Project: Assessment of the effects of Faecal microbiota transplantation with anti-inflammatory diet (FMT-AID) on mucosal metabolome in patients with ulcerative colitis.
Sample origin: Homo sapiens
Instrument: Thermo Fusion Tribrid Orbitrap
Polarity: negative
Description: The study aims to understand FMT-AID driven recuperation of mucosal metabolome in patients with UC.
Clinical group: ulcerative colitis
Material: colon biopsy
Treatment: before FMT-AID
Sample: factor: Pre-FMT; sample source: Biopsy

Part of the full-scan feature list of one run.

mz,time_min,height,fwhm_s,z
872.5644,10.34,2.4e4,41,1
392.2290,10.34,2.3e4,130,-
621.3059,10.34,2.1e4,71,-
325.1483,10.34,2.0e4,96,-
626.5371,10.34,1.7e4,25,-
297.2076,10.34,1.7e4,29,-
476.3148,10.34,1.6e4,12,-
855.5963,10.34,1.3e4,37,-
357.2802,10.34,1.3e4,16,-
812.5820,10.34,1.3e4,45,-
100.9350,10.34,1.2e4,39,-
467.3144,10.34,1.2e4,105,-
433.2364,10.34,1.1e4,112,-
415.3180,10.37,8.1e4,7,-
291.1602,10.37,7.1e4,12,1
91.0050,10.37,4.1e4,25,-
341.2069,10.37,3.4e4,77,-
740.5243,10.37,2.3e4,55,1
339.2539,10.37,1.8e4,23,-
283.1375,10.37,1.7e4,84,-
830.5920,10.37,1.1e4,37,-
169.0869,10.37,1.0e4,105,-
408.3121,10.40,4.1e4,7,-
339.2150,10.40,3.1e4,9,-
277.1809,10.40,2.2e4,9,-
309.1533,10.40,2.1e4,144,-
193.0999,10.40,9.8e3,9,-
473.3332,10.43,7.8e4,7,-
376.1555,10.43,7.2e4,7,-
341.2335,10.43,2.8e4,11,-
270.2077,10.43,2.6e4,7,-
287.2230,10.43,1.6e4,9,-
353.1795,10.43,1.3e4,149,-
130.9288,10.43,1.3e4,18,-
267.1967,10.46,5.5e4,18,-
112.9876,10.46,8.3e3,12,-
301.2174,10.49,8.0e4,7,-
355.2047,10.49,6.3e4,9,-
414.3226,10.49,1.7e4,7,-
536.2995,10.52,3.1e4,14,-
378.2418,10.52,2.7e4,14,-
418.2447,10.52,2.6e4,126,-
850.5614,10.52,2.2e4,39,-
786.5299,10.52,1.6e4,68,-
323.2230,10.52,1.5e4,14,-
379.2688,10.52,1.4e4,100,-
243.1967,10.55,1.2e5,7,-
743.4131,10.55,1.2e5,7,1
327.1915,10.55,4.1e4,77,-
536.3723,10.55,2.7e4,28,-
481.3536,10.55,2.5e4,18,-
448.2470,10.55,1.6e4,11,-
275.1688,10.58,9.4e4,126,1
341.1959,10.58,7.9e4,77,-
323.1717,10.58,6.5e4,5,-
283.2280,10.58,4.1e4,16,-
415.2256,10.58,3.7e4,125,-
358.1450,10.58,3.4e4,7,-
496.2682,10.58,2.8e4,84,-
315.1967,10.58,2.7e4,9,-
299.2229,10.58,2.3e4,18,-
337.1844,10.58,2.0e4,78,-
724.5193,10.58,1.9e4,59,-
409.2723,10.58,1.8e4,18,-
477.1793,10.58,1.4e4,9,-
310.1780,10.58,1.4e4,132,-
295.1375,10.58,1.3e4,59,-
531.2730,10.58,1.2e4,105,-
339.1878,10.58,1.0e4,39,-
535.3100,10.58,9.5e3,39,-
305.1760,10.61,8.5e4,14,1
778.5612,10.61,7.6e4,61,1
653.3449,10.61,5.5e4,7,-
377.2731,10.61,4.7e4,75,-
353.2158,10.61,3.8e4,68,-
586.3152,10.61,3.7e4,7,-
407.2570,10.61,3.1e4,16,-
523.2874,10.61,3.0e4,75,-
800.5455,10.61,2.5e4,45,1
328.1834,10.61,2.4e4,73,-
750.5298,10.61,2.3e4,64,1
429.1739,10.61,2.1e4,9,-
511.3039,10.61,2.0e4,89,-
129.9362,10.61,2.0e4,30,-
265.1565,10.61,1.9e4,14,-
303.2003,10.61,1.9e4,100,-
365.2310,10.61,1.9e4,7,-
355.3218,10.61,1.8e4,12,-
447.2518,10.61,1.8e4,105,-
266.1477,10.61,1.7e4,132,-
550.3150,10.61,1.3e4,14,-
851.5649,10.61,1.3e4,28,-
337.2386,10.61,1.2e4,18,-
481.3324,10.61,1.1e4,7,-
463.2832,10.61,8.7e3,18,-
391.2856,10.64,1.2e5,9,1
360.1607,10.64,7.0e4,7,-
285.2437,10.64,6.2e4,11,-
173.9261,10.64,2.9e4,28,-
401.2464,10.64,2.5e4,107,-
503.2653,10.64,2.5e4,27,-
854.5928,10.64,2.2e4,61,-
329.2699,10.64,1.8e4,9,-
566.3469,10.64,1.7e4,52,-
267.1517,10.64,1.6e4,82,-
789.5490,10.64,1.6e4,69,-
824.5454,10.64,1.6e4,36,-
764.5453,10.64,1.1e4,46,-
481.2564,10.64,1.0e4,9,-
264.8370,10.67,2.7e4,7,-
130.9287,10.67,1.3e4,14,-
191.0197,10.67,1.0e4,64,-
606.3029,10.70,4.4e4,9,-
528.2865,10.70,1.7e4,9,-
185.1183,10.70,1.3e4,76,-
100.9351,10.70,1.1e4,39,-
492.3461,10.73,5.4e4,25,1
518.2501,10.73,3.2e4,11,-
342.1992,10.73,1.7e4,82,-
309.1016,10.73,9.1e3,60,-
546.3931,10.76,9.9e4,32,1
243.1967,10.76,7.0e4,9,-
568.2660,10.76,6.9e4,12,1
333.1841,10.76,2.3e4,7,-
600.2036,10.76,2.0e4,14,-
500.2998,10.76,2.0e4,12,-
592.2659,10.76,1.7e4,16,-
325.1958,10.76,1.4e4,39,-
130.9465,10.76,9.9e3,14,-
173.5384,10.79,6.5e4,20,-
299.0311,10.79,6.2e4,55,-
532.3022,10.79,5.5e4,12,1
355.1584,10.79,5.1e4,11,-
405.1741,10.79,3.8e4,11,-
284.2233,10.79,3.8e4,9,-
421.2269,10.79,3.0e4,73,-
381.2471,10.79,2.4e4,109,-
464.3342,10.79,2.2e4,9,-
492.1821,10.79,1.7e4,7,-
564.2405,10.79,1.6e4,9,-
285.1263,10.79,1.6e4,109,-
311.1795,10.79,1.4e4,23,-
377.2465,10.79,1.4e4,103,-
255.2331,10.82,6.4e4,14,1
408.2521,10.82,5.4e4,7,-
313.2386,10.82,4.5e4,18,-
442.1666,10.82,3.2e4,14,-
367.2314,10.82,2.5e4,117,-
351.2542,10.82,1.7e4,21,-
325.1730,10.82,1.7e4,117,-
359.1629,10.82,1.6e4,37,-
321.2203,10.82,1.6e4,109,-
363.2544,10.82,1.4e4,7,-
403.1639,10.82,1.2e4,7,-
100.9353,10.82,1.0e4,21,-
311.2592,10.82,9.8e3,9,-
416.2293,10.82,9.7e3,71,-
459.2026,10.82,9.2e3,12,-
465.2983,10.82,9.1e3,12,-
612.3310,10.85,7.8e4,9,1
299.2230,10.85,4.9e4,16,-
509.3961,10.85,4.3e4,9,-
496.3411,10.85,3.7e4,12,-
90.9940,10.85,3.2e4,39,-
249.1531,10.85,2.4e4,77,-
447.3328,10.85,2.3e4,12,-
656.3184,10.85,1.9e4,11,-
709.4075,10.85,1.2e4,18,-
325.1205,10.85,1.2e4,50,-
103.0035,10.85,1.1e4,59,-
311.1088,10.85,1.0e4,9,-
333.2205,10.88,6.9e4,9,-
632.3184,10.88,6.6e4,11,1
554.3021,10.88,2.9e4,7,-
367.2466,10.88,2.9e4,11,-
747.3996,10.88,1.3e4,9,-
100.9349,10.88,1.0e4,25,-
100.9446,10.88,8.0e3,39,-
458.2680,10.91,2.1e4,9,-
504.3096,10.91,1.8e4,12,-
477.3432,10.91,1.4e4,11,-
301.2387,10.91,1.3e4,30,-
727.4185,10.94,6.4e4,9,1
544.2663,10.94,5.9e4,11,1
554.3828,10.94,1.8e4,12,-
339.2540,10.94,1.7e4,12,-
395.2628,10.94,1.2e4,82,-
351.1867,10.94,1.0e4,9,-
124.0402,10.94,8.2e3,30,-
295.2280,10.97,9.5e4,9,-
393.2779,10.97,2.1e4,11,-
481.2566,10.97,9.8e3,14,-
419.2570,11.00,5.7e4,125,1
489.2861,11.00,5.2e4,20,1
383.1897,11.00,3.9e4,18,-
635.4797,11.00,3.6e4,7,-
788.5457,11.00,3.6e4,112,-
746.5138,11.00,3.2e4,73,1
365.2699,11.00,2.9e4,11,-
852.5773,11.00,2.3e4,30,1
394.3327,11.00,1.5e4,12,-
431.1951,11.00,1.4e4,9,-
532.3771,11.00,1.1e4,11,-
771.5194,11.00,1.1e4,66,-
381.3377,11.00,1.0e4,21,-
522.3926,11.00,9.9e3,18,-
321.2111,11.00,9.1e3,52,-
449.2546,11.00,9.0e3,7,-
424.2555,11.00,8.4e3,32,-
138.0559,11.00,7.7e3,30,-
391.2257,11.03,1.1e5,141,-
614.3465,11.03,7.3e4,9,1
283.2644,11.03,7.3e4,23,1
698.5134,11.03,6.0e4,46,1
716.5241,11.03,5.0e4,69,1
449.2676,11.03,4.5e4,117,1
451.2831,11.03,4.4e4,105,-
470.1977,11.03,3.4e4,18,-
581.4986,11.03,2.0e4,14,-
403.2621,11.03,1.8e4,109,-
766.5401,11.03,1.8e4,96,-
433.2725,11.03,1.6e4,98,-
133.0141,11.03,1.3e4,50,-
499.3091,11.03,1.2e4,34,-
773.5343,11.03,1.1e4,53,-
463.3435,11.03,1.1e4,16,-
227.1290,11.03,1.0e4,75,-
72.9929,11.03,9.0e3,14,-
414.2652,11.03,8.9e3,28,-
393.2412,11.03,8.8e3,23,-
490.3304,11.06,1.2e5,12,1
329.2699,11.06,1.6e4,20,-
265.1414,11.06,1.2e4,39,-
540.4725,11.09,4.3e4,9,-
257.2124,11.09,4.2e4,9,-
612.2616,11.09,3.2e4,9,-
557.3209,11.09,3.0e4,11,-
349.2749,11.09,1.9e4,7,-
325.2750,11.09,1.4e4,9,-
112.9989,11.09,7.2e3,28,-
530.3022,11.12,1.3e5,11,1
422.2679,11.12,1.2e5,9,1
480.3099,11.12,9.1e4,11,1
626.2769,11.12,5.2e4,14,1
90.9941,11.12,3.1e4,30,-
135.0823,11.12,2.1e4,7,-
670.2889,11.12,1.8e4,7,-
584.3568,11.12,1.7e4,9,-
495.3094,11.15,1.0e5,14,1
947.6120,11.15,7.8e4,7,1
452.2597,11.15,6.0e4,7,1
452.2974,11.15,4.4e4,9,-
452.1754,11.15,3.7e4,9,-
452.2544,11.15,2.1e4,7,-
271.2280,11.17,1.2e5,9,1
520.2659,11.17,1.1e5,11,1
173.5391,11.17,7.0e4,9,-
513.3224,11.17,6.4e4,9,-
653.4062,11.17,5.7e4,9,1
552.2039,11.17,3.8e4,7,-
368.2809,11.17,2.5e4,7,-
113.0692,11.17,1.6e4,7,-
313.2750,11.17,1.4e4,9,-
485.2827,11.20,7.4e4,109,1
421.2963,11.20,7.1e4,7,-
381.1741,11.20,4.7e4,12,-
91.0131,11.20,3.4e4,11,-
468.1825,11.20,3.2e4,16,1
435.2881,11.20,2.2e4,103,-
325.2495,11.20,8.8e3,11,-
515.2817,11.20,8.7e3,20,-
168.0302,11.20,8.4e3,62,-
311.2296,11.20,8.1e3,11,-
354.2193,11.20,7.7e3,14,-
518.3616,11.23,3.8e4,21,-
423.2519,11.23,3.2e4,125,-
429.1798,11.23,2.1e4,7,-
335.2637,11.23,1.5e4,98,-
299.2018,11.23,1.3e4,11,-
412.9669,11.23,8.9e3,66,-
325.1220,11.23,7.4e3,9,-
375.2307,11.26,4.7e4,107,1
319.2280,11.26,2.9e4,12,-
393.2780,11.26,2.7e4,14,-
634.3341,11.29,8.8e4,11,1
731.4049,11.29,5.5e4,9,1
556.3178,11.29,4.9e4,9,-
448.2835,11.29,3.7e4,11,-
77.2697,11.29,3.4e4,7,-
741.4339,11.29,2.8e4,7,1
342.2651,11.29,2.3e4,9,-
652.2927,11.29,2.3e4,7,-
638.2774,11.29,9.0e3,7,-
403.3067,11.32,7.2e4,12,1
478.3147,11.32,6.3e4,9,1
478.4101,11.32,5.6e4,9,-
91.0129,11.32,3.3e4,12,-
999.6435,11.32,3.2e4,7,-
478.2680,11.32,2.8e4,7,-
506.3255,11.32,2.5e4,11,-
437.3271,11.32,2.2e4,9,-
478.3277,11.32,2.0e4,14,-
578.2194,11.35,6.6e4,9,1
957.5966,11.35,4.4e4,7,-
361.2154,11.35,3.8e4,9,-
608.2523,11.35,3.2e4,11,-
119.5731,11.35,2.1e4,9,-
297.2437,11.38,1.0e5,11,1
173.5384,11.38,6.1e4,23,-
478.1831,11.38,3.4e4,11,-
300.2627,11.38,7.8e3,7,-
431.1900,11.38,7.5e3,7,-
434.3045,11.41,3.2e4,9,-
339.1736,11.41,1.5e4,96,-
749.5831,11.41,1.4e4,34,-
309.2800,11.41,1.1e4,14,-
143.0712,11.41,9.5e3,34,-
226.9661,11.41,6.8e3,16,-
803.5646,11.44,7.3e4,59,-
344.2808,11.44,4.7e4,7,-
599.5008,11.44,3.6e4,36,-
356.2809,11.44,1.1e4,11,-
325.1956,11.44,1.0e4,11,-
112.0232,11.44,9.3e3,21,-
436.2658,11.47,8.0e4,9,1
436.3859,11.47,4.5e4,7,-
973.7969,11.47,3.8e4,11,1
436.2556,11.47,1.6e4,41,-
486.2991,11.50,6.9e4,11,1
536.2087,11.50,6.3e4,11,1
384.2546,11.50,4.7e4,39,1
873.5744,11.50,3.9e4,7,-
321.2437,11.50,3.1e4,11,-
325.2173,11.50,3.1e4,9,-
566.2415,11.50,3.1e4,9,-
409.2724,11.50,2.6e4,9,-
327.2907,11.50,2.2e4,11,-
400.3433,11.50,2.2e4,9,-
109.0705,11.50,1.9e4,7,-
572.2586,11.50,1.6e4,7,-
227.2017,11.50,1.3e4,11,-
327.1271,11.50,9.7e3,7,-
468.3097,11.53,1.1e5,9,1
534.2814,11.53,1.6e4,7,-
285.2435,11.53,1.2e4,7,-
114.0559,11.53,1.1e4,52,-
764.5247,11.53,9.1e3,9,-
368.2809,11.53,8.5e3,9,-
515.2815,11.53,7.8e3,14,-
748.5296,11.56,6.7e4,53,1
299.1420,11.56,2.7e4,87,-
478.3302,11.56,2.5e4,14,-
762.5084,11.56,1.9e4,28,-
772.5291,11.56,1.6e4,75,-
347.2594,11.56,1.5e4,9,-
660.3499,11.56,1.4e4,7,-
326.2702,11.56,1.3e4,7,-
359.2960,11.56,9.4e3,12,-
720.4980,11.56,9.3e3,21,-
307.1589,11.56,9.3e3,55,-
812.5815,11.56,9.2e3,25,-
666.4410,11.56,9.2e3,18,-
744.5640,11.56,7.3e3,12,-
750.5856,11.56,6.5e3,9,-
209.0948,11.59,1.2e5,64,1
277.2174,11.59,5.6e4,11,-
265.1568,11.59,3.4e4,37,-
572.2936,11.59,1.6e4,36,-
325.1956,11.59,1.4e4,9,-
311.1795,11.59,1.4e4,41,-
516.3460,11.59,1.2e4,9,-
100.9353,11.59,1.1e4,14,-
714.5085,11.59,1.1e4,28,-
548.4090,11.59,1.0e4,12,-
300.1524,11.59,9.9e3,44,-
339.2122,11.59,9.4e3,14,-
297.1629,11.59,8.8e3,37,-
580.4949,11.62,8.1e4,30,1
570.4662,11.62,1.6e4,32,-
265.1014,11.62,1.0e4,52,-
325.1209,11.62,9.8e3,23,-
311.1092,11.62,9.7e3,16,-
173.9261,11.65,3.7e4,12,-
550.3516,11.65,3.4e4,11,1
323.2593,11.65,1.3e4,7,-
506.2868,11.65,1.2e4,7,-
127.0148,11.65,1.2e4,105,-
232.9319,11.65,1.1e4,30,-
101.9413,11.65,1.0e4,20,-
239.1291,11.65,8.3e3,23,-
668.4569,11.68,5.8e4,27,1
370.2965,11.68,3.4e4,9,-
129.9362,11.68,2.9e4,11,-
443.2478,11.68,2.1e4,11,-
462.3185,11.68,1.9e4,11,-
568.4951,11.68,1.8e4,27,-
626.5371,11.68,1.7e4,25,-
84.9905,11.68,1.5e4,231,-
530.3252,11.68,1.3e4,16,-
295.1375,11.68,1.0e4,43,-
